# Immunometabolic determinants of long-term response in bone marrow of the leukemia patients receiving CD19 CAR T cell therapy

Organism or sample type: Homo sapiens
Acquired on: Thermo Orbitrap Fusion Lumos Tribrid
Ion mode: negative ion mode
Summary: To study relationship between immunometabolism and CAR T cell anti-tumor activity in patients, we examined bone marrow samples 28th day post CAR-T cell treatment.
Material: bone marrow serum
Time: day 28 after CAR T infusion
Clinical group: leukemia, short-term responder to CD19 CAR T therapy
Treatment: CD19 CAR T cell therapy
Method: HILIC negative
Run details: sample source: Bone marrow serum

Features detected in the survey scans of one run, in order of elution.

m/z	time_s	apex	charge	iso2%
237.1088	173	1.6e5	-	-
198.0714	173	9.4e4	-	-
99.0451	173	4.5e5	-	-
407.1691	174	1.0e5	-	-
85.0295	175	9.1e5	-	-
119.0349	176	4.1e5	-	-
113.0268	176	7.7e4	-	-
187.0976	177	1.3e5	-	-
257.9837	177	7.5e4	-	-
197.0680	179	1.2e6	-	-
121.9917	179	1.2e5	-	-
292.1918	179	1.1e5	-	-
249.1860	179	8.0e4	-	-
352.2131	180	2.1e5	-	-
235.1214	180	3.1e5	-	-
223.0284	180	2.5e5	-	-
179.0381	180	1.8e5	-	-
226.1449	182	7.0e4	-	-
300.0306	185	7.0e4	-	-
288.0025	186	1.8e5	-	-
160.9374	186	1.3e5	-	-
306.0443	186	7.7e4	-	-
165.0557	189	7.1e5	1	-
214.0180	189	1.5e5	-	-
294.0830	189	7.5e4	-	-
147.0452	190	7.1e4	-	-
85.0659	191	8.2e4	-	-
279.0722	193	1.0e5	-	-
308.0855	195	6.9e4	-	-
207.0874	196	2.2e5	-	-
415.1151	199	1.6e5	-	-
287.9841	199	7.1e4	-	-
269.9837	201	1.5e5	-	-
138.0560	203	1.3e5	-	-
790.5613	204	1.8e5	1	19
112.9911	204	1.3e5	-	-
267.1085	205	6.5e5	1	-
300.0397	205	8.9e4	-	-
317.0992	205	8.3e4	-	-
293.0520	205	3.3e5	1	-
